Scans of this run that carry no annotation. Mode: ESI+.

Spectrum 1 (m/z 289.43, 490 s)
idx	mz	norm. int.
1	143.92	11
2	158.94	38
3	159.94	7
4	161.92	100
5	162.93	11
6	171.96	17
7	172.96	3
8	174.94	35
9	175.92	7
10	185.99	4
11	187.98	4
12	270.12	40
13	271.08	10
14	272.05	3

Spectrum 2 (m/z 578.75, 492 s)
idx	mz	norm. int.
1	239.13	35
2	247.18	21
3	265.19	100
4	266.27	18
5	303.29	8
6	321.23	58
7	322.19	10
8	422.97	28
9	482.90	12
10	503.43	28
11	504.47	10
12	543.00	12
13	559.91	18
14	561.05	17

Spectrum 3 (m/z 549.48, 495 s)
idx	mz	norm. int.
1	237.13	75
2	274.13	39
3	475.11	31
4	488.06	43
5	489.05	67
6	490.01	33
7	518.67	34
8	519.27	47
9	520.06	32
10	530.07	57
11	531.06	69
12	532.02	100
13	539.06	49
14	540.48	33

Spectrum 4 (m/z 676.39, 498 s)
idx	mz	norm. int.
1	297.17	19
2	596.13	10
3	611.83	100
4	612.50	58
5	615.92	8
6	616.88	7
7	631.11	7
8	645.71	7
9	646.57	10
10	657.07	14
11	658.11	13
12	659.12	18
13	667.35	34
14	667.95	9

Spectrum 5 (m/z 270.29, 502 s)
idx	mz	norm. int.
1	158.94	35
2	159.95	26
3	171.92	100
4	172.95	27
5	184.97	40
6	185.98	43
7	239.87	14
8	242.06	15
9	248.77	14
10	251.03	16
11	252.00	32
12	252.92	53
13	253.91	25
14	254.91	31

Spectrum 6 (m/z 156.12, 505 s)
idx	mz	norm. int.
1	73.83	8
2	94.90	8
3	96.85	8
4	98.77	13
5	109.88	100
6	111.84	77
7	114.82	8
8	126.87	10
9	127.90	9
10	128.88	44
11	129.87	8
12	136.81	10
13	137.83	16
14	138.85	11

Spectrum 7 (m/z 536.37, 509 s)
idx	mz	norm. int.
1	260.12	100
2	261.12	18
3	475.08	10
4	476.00	7
5	491.11	4
6	503.11	4
7	505.05	6
8	505.63	4
9	506.13	5
10	506.91	5
11	516.78	6
12	518.12	8
13	519.08	6
14	526.07	4

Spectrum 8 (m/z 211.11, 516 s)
idx	mz	norm. int.
1	166.99	9
2	180.90	9
3	181.96	31
4	182.97	100
5	183.97	44
6	188.79	10
7	191.94	17
8	192.89	83
9	194.00	18
10	194.89	11
11	195.96	18
12	196.99	20
13	201.80	13
14	210.88	11

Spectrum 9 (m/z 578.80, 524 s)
idx	mz	norm. int.
1	239.06	29
2	247.12	22
3	265.16	100
4	266.18	20
5	303.32	7
6	321.23	53
7	322.26	10
8	422.97	33
9	482.83	19
10	503.47	33
11	504.51	8
12	542.98	13
13	560.14	12
14	561.13	12

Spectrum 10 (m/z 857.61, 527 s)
idx	mz	norm. int.
1	607.52	5
2	661.48	100
3	662.50	39
4	673.43	32
5	674.46	12
6	796.65	5
7	797.71	4
8	825.54	23
9	826.60	16
10	838.28	7
11	839.41	13
12	840.46	7
13	842.44	13
14	843.53	6

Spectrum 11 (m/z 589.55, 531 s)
idx	mz	norm. int.
1	237.21	54
2	265.19	45
3	314.26	48
4	423.01	51
5	482.79	84
6	529.02	100
7	543.04	48
8	558.18	58
9	558.86	58
10	559.47	67
11	570.27	69
12	571.22	91
13	572.15	65
14	579.77	41

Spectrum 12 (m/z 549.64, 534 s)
idx	mz	norm. int.
1	237.13	100
2	239.07	33
3	274.13	36
4	475.26	32
5	488.28	37
6	489.10	41
7	490.06	34
8	518.05	31
9	519.28	54
10	520.24	33
11	530.10	46
12	531.13	51
13	532.00	83
14	539.85	32

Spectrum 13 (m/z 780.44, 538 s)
idx	mz	norm. int.
1	370.34	7
2	637.42	5
3	638.42	51
4	639.40	100
5	719.03	7
6	719.99	6
7	721.40	7
8	735.24	4
9	736.21	30
10	737.22	46
11	748.91	6
12	749.71	5
13	761.26	11
14	762.30	11

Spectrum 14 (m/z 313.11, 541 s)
idx	mz	norm. int.
1	145.90	12
2	161.91	25
3	171.97	26
4	173.91	25
5	184.93	11
6	252.98	25
7	257.14	11
8	268.06	20
9	282.88	26
10	283.85	12
11	294.04	17
12	295.00	25
13	296.17	100
14	303.81	17

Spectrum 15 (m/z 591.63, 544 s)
idx	mz	norm. int.
1	261.26	40
2	279.17	66
3	314.23	56
4	517.46	34
5	530.99	81
6	531.91	55
7	560.38	55
8	561.18	99
9	570.24	39
10	572.13	47
11	573.12	100
12	574.14	79
13	581.60	57
14	582.62	34

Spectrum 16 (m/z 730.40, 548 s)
idx	mz	norm. int.
1	583.35	34
2	589.40	100
3	609.16	21
4	668.95	56
5	669.68	26
6	670.21	28
7	685.00	30
8	686.22	50
9	687.30	39
10	699.10	46
11	711.08	66
12	712.15	65
13	713.99	27
14	720.00	23

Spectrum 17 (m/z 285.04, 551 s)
idx	mz	norm. int.
1	145.92	39
2	158.94	25
3	159.95	47
4	161.92	59
5	171.91	35
6	173.93	70
7	185.94	25
8	187.96	52
9	202.00	28
10	256.93	22
11	266.00	27
12	267.01	34
13	268.11	57
14	268.94	100

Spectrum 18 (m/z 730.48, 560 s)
idx	mz	norm. int.
1	567.00	14
2	583.30	18
3	589.45	100
4	669.07	35
5	670.03	28
6	670.99	13
7	686.24	29
8	687.34	24
9	698.99	25
10	699.90	25
11	710.97	30
12	711.53	16
13	712.28	42
14	714.34	13

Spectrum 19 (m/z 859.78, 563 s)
idx	mz	norm. int.
1	661.51	12
2	662.53	46
3	663.52	100
4	664.50	37
5	674.48	18
6	675.50	17
7	676.51	8
8	826.53	13
9	827.56	14
10	828.58	10
11	840.54	8
12	841.60	7
13	843.46	9
14	844.48	11

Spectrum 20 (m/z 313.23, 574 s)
idx	mz	norm. int.
1	161.92	29
2	171.98	24
3	173.93	27
4	187.98	12
5	197.98	11
6	252.98	27
7	257.13	11
8	268.03	20
9	282.94	32
10	283.92	13
11	294.10	11
12	295.00	23
13	296.16	100
14	303.86	15

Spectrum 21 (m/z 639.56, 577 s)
idx	mz	norm. int.
1	327.16	33
2	345.16	51
3	346.18	27
4	347.16	47
5	537.07	81
6	538.13	45
7	539.36	25
8	577.49	23
9	594.47	58
10	595.45	100
11	596.46	32
12	608.93	22
13	621.05	33
14	622.11	22

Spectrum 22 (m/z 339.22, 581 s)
idx	mz	norm. int.
1	265.18	22
2	278.90	68
3	294.98	16
4	296.02	14
5	303.22	20
6	308.90	21
7	310.16	14
8	311.14	15
9	320.04	27
10	321.11	79
11	322.24	100
12	323.32	19
13	329.93	31
14	330.65	16

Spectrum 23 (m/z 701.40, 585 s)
idx	mz	norm. int.
1	409.28	38
2	503.22	27
3	555.30	100
4	556.30	26
5	639.78	16
6	640.86	30
7	656.28	15
8	670.03	14
9	671.39	27
10	676.81	15
11	677.35	13
12	682.03	27
13	683.14	36
14	684.15	47

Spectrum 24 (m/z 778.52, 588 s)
idx	mz	norm. int.
1	342.25	6
2	370.28	10
3	496.24	8
4	606.16	5
5	637.41	100
6	717.09	8
7	718.03	8
8	735.21	48
9	740.97	5
10	747.09	11
11	747.92	6
12	759.05	11
13	759.82	12
14	760.51	6

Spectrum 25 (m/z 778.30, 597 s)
idx	mz	norm. int.
1	342.21	6
2	370.31	8
3	496.20	10
4	637.40	100
5	696.17	5
6	716.99	12
7	718.05	6
8	735.21	43
9	740.97	5
10	746.71	8
11	747.70	10
12	759.14	19
13	760.11	15
14	761.05	5

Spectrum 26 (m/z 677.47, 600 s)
idx	mz	norm. int.
1	377.27	31
2	395.27	12
3	587.12	10
4	596.18	15
5	611.88	100
6	612.42	48
7	612.99	17
8	617.16	11
9	647.02	15
10	658.18	11
11	659.30	37
12	660.37	17
13	667.33	33
14	668.02	30

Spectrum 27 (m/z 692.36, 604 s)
idx	mz	norm. int.
1	377.24	14
2	529.17	14
3	549.46	22
4	550.46	64
5	551.43	100
6	590.10	14
7	631.14	22
8	632.25	14
9	660.87	12
10	661.98	21
11	673.18	30
12	674.08	24
13	675.05	18
14	676.63	14

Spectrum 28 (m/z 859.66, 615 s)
idx	mz	norm. int.
1	661.49	15
2	662.50	46
3	663.48	100
4	664.46	36
5	674.50	18
6	675.50	17
7	676.48	8
8	826.53	14
9	827.57	17
10	828.61	12
11	840.13	8
12	841.48	9
13	843.51	11
14	844.53	11

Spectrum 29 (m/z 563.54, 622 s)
idx	mz	norm. int.
1	239.09	8
2	286.16	33
3	288.17	100
4	442.94	10
5	473.00	10
6	502.00	9
7	502.92	18
8	503.94	11
9	526.96	12
10	532.09	11
11	533.29	15
12	544.12	12
13	545.09	15
14	546.08	16

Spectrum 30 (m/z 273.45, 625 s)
idx	mz	norm. int.
1	158.94	100
2	159.93	21
3	161.91	16
4	171.93	34
5	174.93	14
6	190.99	14
7	191.52	13
8	212.87	14
9	242.69	23
10	254.79	51
11	255.99	17
12	257.93	18
13	263.73	54
14	264.79	13

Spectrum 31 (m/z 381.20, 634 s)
idx	mz	norm. int.
1	200.86	31
2	218.92	40
3	278.83	30
4	320.94	72
5	322.08	21
6	334.93	37
7	337.08	25
8	350.93	92
9	351.98	27
10	352.96	20
11	362.07	35
12	363.06	100
13	364.12	24
14	372.48	43

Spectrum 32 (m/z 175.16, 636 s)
idx	mz	norm. int.
1	92.89	1
2	118.88	3
3	130.02	2
4	132.87	10
5	133.99	2
6	145.90	40
7	146.90	100
8	147.91	13
9	156.84	5
10	157.88	35
11	158.89	3

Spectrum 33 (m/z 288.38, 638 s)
idx	mz	norm. int.
1	143.90	12
2	158.92	38
3	159.91	9
4	161.89	100
5	162.92	10
6	171.97	16
7	173.07	4
8	174.93	42
9	175.94	7
10	185.98	4
11	188.01	5
12	269.03	3
13	270.10	45
14	271.08	11

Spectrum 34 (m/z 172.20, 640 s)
idx	mz	norm. int.
1	69.78	16
2	98.76	30
3	110.71	16
4	112.77	30
5	128.94	13
6	141.74	13
7	142.85	25
8	143.88	100
9	144.86	71
10	152.91	25
11	153.87	39
12	154.82	48
13	156.92	18
14	162.89	13

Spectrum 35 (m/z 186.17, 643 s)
idx	mz	norm. int.
1	85.83	21
2	86.85	100
3	124.82	14
4	128.84	21
5	140.91	14
6	142.91	13
7	143.90	11
8	156.90	38
9	157.92	58
10	158.88	19
11	166.86	41
12	167.87	64
13	168.88	39
14	176.04	12

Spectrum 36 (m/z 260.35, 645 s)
idx	mz	norm. int.
1	143.89	9
2	158.95	32
3	161.94	100
4	162.92	10
5	171.96	9
6	174.94	93
7	175.95	16
8	200.86	10
9	202.87	15
10	230.90	12
11	239.57	13
12	240.93	6
13	242.03	23
14	242.95	14

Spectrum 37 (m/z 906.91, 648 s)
idx	mz	norm. int.
1	734.18	25
2	735.26	24
3	815.16	28
4	844.98	43
5	845.98	49
6	847.10	26
7	857.48	27
8	860.60	32
9	875.19	51
10	876.52	27
11	883.39	25
12	886.90	62
13	887.95	100
14	889.04	70

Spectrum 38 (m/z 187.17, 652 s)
idx	mz	norm. int.
1	85.81	23
2	128.94	19
3	131.88	29
4	141.92	26
5	143.90	14
6	145.86	100
7	156.89	15
8	157.92	60
9	158.92	57
10	159.92	75
11	167.89	27
12	168.88	87
13	169.90	52
14	170.93	18

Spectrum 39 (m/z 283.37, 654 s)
idx	mz	norm. int.
1	180.87	19
2	187.07	13
3	222.96	15
4	236.93	44
5	237.95	12
6	252.93	57
7	253.87	13
8	254.92	52
9	264.06	21
10	264.92	100
11	265.97	34
12	266.97	33
13	267.94	18
14	274.02	13

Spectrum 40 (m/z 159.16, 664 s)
idx	mz	norm. int.
1	91.88	4
2	98.74	35
3	103.86	2
4	113.89	2
5	114.87	8
6	115.88	2
7	117.80	2
8	129.88	100
9	130.86	25
10	131.88	13
11	132.91	2
12	139.90	2
13	140.81	15
14	141.84	5

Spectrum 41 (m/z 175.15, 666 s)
idx	mz	norm. int.
1	118.88	3
2	129.96	2
3	132.88	10
4	133.92	2
5	145.91	43
6	146.90	100
7	147.91	13
8	155.89	1
9	156.87	8
10	157.92	36
11	158.95	3

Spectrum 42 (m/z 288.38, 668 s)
idx	mz	norm. int.
1	143.92	10
2	158.93	39
3	159.93	8
4	161.91	100
5	162.93	11
6	171.96	18
7	172.97	5
8	174.94	42
9	175.94	9
10	185.94	4
11	187.98	5
12	269.07	4
13	270.10	45
14	271.13	13

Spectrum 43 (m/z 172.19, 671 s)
idx	mz	norm. int.
1	69.89	15
2	98.75	38
3	110.75	22
4	112.78	31
5	128.85	12
6	130.90	17
7	142.87	25
8	143.89	100
9	144.88	75
10	152.95	26
11	153.87	52
12	154.92	36
13	157.07	14
14	162.83	11

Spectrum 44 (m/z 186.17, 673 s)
idx	mz	norm. int.
1	85.84	29
2	86.84	100
3	124.81	15
4	126.82	13
5	128.96	17
6	140.99	15
7	143.90	13
8	156.91	31
9	157.89	66
10	158.88	22
11	166.93	49
12	167.92	68
13	168.89	41
14	176.76	12

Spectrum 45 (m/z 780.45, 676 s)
idx	mz	norm. int.
1	370.29	7
2	637.52	5
3	638.49	43
4	639.44	100
5	719.00	5
6	719.81	6
7	735.11	4
8	736.23	28
9	737.21	47
10	748.98	4
11	749.65	5
12	760.93	6
13	761.57	5
14	762.33	8

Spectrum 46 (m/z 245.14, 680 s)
idx	mz	norm. int.
1	142.99	10
2	154.86	16
3	159.03	12
4	166.97	8
5	182.99	8
6	183.94	14
7	184.83	28
8	196.88	10
9	201.95	9
10	214.86	10
11	223.79	9
12	225.99	28
13	226.93	100
14	227.95	15

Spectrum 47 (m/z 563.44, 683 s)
idx	mz	norm. int.
1	286.16	41
2	287.17	8
3	288.15	100
4	442.97	11
5	501.99	12
6	503.00	21
7	503.90	12
8	526.97	15
9	532.08	13
10	532.95	15
11	533.66	9
12	544.07	16
13	545.19	21
14	546.17	14

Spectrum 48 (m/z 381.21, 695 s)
idx	mz	norm. int.
1	200.87	76
2	211.03	100
3	218.92	82
4	276.92	61
5	278.88	61
6	279.98	57
7	294.73	46
8	301.95	35
9	320.99	50
10	333.85	30
11	334.88	100
12	362.07	33
13	363.07	91
14	364.10	53

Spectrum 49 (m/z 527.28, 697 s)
idx	mz	norm. int.
1	211.03	11
2	347.10	28
3	348.08	4
4	357.15	100
5	358.14	13
6	365.09	29
7	366.09	4
8	381.22	83
9	382.20	15
10	467.09	15
11	468.20	3
12	508.11	3
13	509.13	10
14	510.11	3

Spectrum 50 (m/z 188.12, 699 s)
idx	mz	norm. int.
1	131.92	18
2	141.91	16
3	143.93	5
4	145.89	100
5	146.91	8
6	157.86	6
7	158.93	18
8	159.90	67
9	160.91	13
10	161.90	6
11	169.93	21
12	170.92	29
13	171.92	14
14	173.91	12

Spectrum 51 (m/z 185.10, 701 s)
idx	mz	norm. int.
1	85.83	13
2	128.89	14
3	129.92	5
4	143.90	7
5	155.94	100
6	156.93	18
7	157.91	88
8	161.88	7
9	165.90	9
10	166.86	20
11	167.92	42
12	168.93	4
13	169.99	5
14	175.93	19

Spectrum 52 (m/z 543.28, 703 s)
idx	mz	norm. int.
1	272.21	6
2	286.12	10
3	362.97	43
4	364.04	6
5	373.02	14
6	381.00	100
7	382.01	11
8	397.10	49
9	398.19	9
10	455.76	8
11	483.07	7
12	524.00	13
13	524.94	7
14	526.10	9

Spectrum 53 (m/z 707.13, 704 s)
idx	mz	norm. int.
1	325.10	39
2	326.10	22
3	327.11	39
4	328.10	10
5	525.10	32
6	543.09	100
7	544.09	28
8	545.11	13
9	560.11	17
10	561.13	9
11	645.07	12
12	660.92	8
13	687.20	10
14	688.23	12

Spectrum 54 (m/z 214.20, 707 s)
idx	mz	norm. int.
1	145.88	3
2	157.94	14
3	158.93	52
4	159.93	10
5	171.94	100
6	172.95	19
7	183.93	8
8	184.96	13
9	185.96	13
10	195.94	6
11	196.92	3
12	197.97	7
13	198.96	11
14	199.93	2

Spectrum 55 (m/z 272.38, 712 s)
idx	mz	norm. int.
1	131.90	2
2	145.92	2
3	158.92	100
4	159.91	22
5	160.96	2
6	171.93	38
7	172.94	13
8	173.97	6
9	174.92	1
10	184.90	2
11	185.97	9
12	187.00	3
13	188.00	3
14	200.01	2

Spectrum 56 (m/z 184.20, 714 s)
idx	mz	norm. int.
1	59.77	2
2	85.81	22
3	124.80	5
4	128.87	12
5	129.89	2
6	153.92	9
7	154.89	12
8	155.93	100
9	156.92	15
10	161.91	2
11	165.90	8
12	166.87	6
13	167.94	39
14	169.95	3

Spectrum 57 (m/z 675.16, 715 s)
idx	mz	norm. int.
1	297.07	100
2	298.06	16
3	381.22	11
4	382.21	3
5	415.90	7
6	416.89	6
7	417.93	3
8	503.20	9
9	527.29	19
10	528.35	7
11	529.25	3
12	530.03	20
13	531.01	5
14	630.94	6

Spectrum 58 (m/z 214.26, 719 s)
idx	mz	norm. int.
1	145.87	3
2	157.93	13
3	158.92	49
4	159.90	10
5	171.98	100
6	172.97	18
7	183.96	8
8	184.94	15
9	185.98	13
10	195.92	6
11	196.94	3
12	197.94	7
13	198.93	11
14	200.00	2

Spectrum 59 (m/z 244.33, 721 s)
idx	mz	norm. int.
1	132.02	3
2	145.97	4
3	158.93	100
4	159.99	21
5	161.10	2
6	171.94	20
7	173.03	9
8	174.06	10
9	184.09	4
10	185.98	12
11	198.09	3
12	200.14	6
13	225.22	7
14	226.09	12

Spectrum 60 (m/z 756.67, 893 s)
idx	mz	norm. int.
1	557.15	3
2	573.42	2
3	577.48	1
4	614.27	5
5	615.20	10
6	616.16	2
7	633.25	2
8	696.44	6
9	697.38	18
10	698.43	2
11	711.38	3
12	712.35	39
13	713.30	100
14	714.30	22

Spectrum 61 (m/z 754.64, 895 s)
idx	mz	norm. int.
1	571.41	1
2	575.48	1
3	591.44	1
4	613.20	14
5	614.33	2
6	631.31	3
7	695.33	7
8	710.64	16
9	711.32	100
10	712.30	21

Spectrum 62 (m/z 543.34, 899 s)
idx	mz	norm. int.
1	256.21	13
2	258.10	25
3	260.16	15
4	284.13	50
5	284.96	47
6	286.12	76
7	287.14	15
8	373.10	31
9	381.10	37
10	397.10	90
11	455.94	37
12	524.19	40
13	525.26	100
14	526.23	50

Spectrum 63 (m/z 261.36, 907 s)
idx	mz	norm. int.
1	128.94	5
2	143.91	8
3	158.94	23
4	161.93	77
5	163.02	9
6	171.94	8
7	174.92	100
8	175.94	21
9	187.95	6
10	216.98	5
11	233.01	18
12	242.09	12
13	243.01	16
14	243.99	7

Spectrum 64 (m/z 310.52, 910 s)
idx	mz	norm. int.
1	239.03	49
2	245.09	25
3	256.16	13
4	265.10	15
5	267.14	13
6	268.18	48
7	282.11	15
8	283.05	22
9	291.16	18
10	292.10	100
11	293.05	46
12	294.20	24
13	300.63	21
14	301.45	11

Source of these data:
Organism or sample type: Pseudomonas aeruginosa
Mass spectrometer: LTQ FT
Material: microbial culture
Method: flow-probe liquid microjunction sampling, LTQ FT, MS1
Title: 40 Microbial Strains Worldwide Real-Time Metabolomics Using Flow-Probe Raw Thermo Files
Accession: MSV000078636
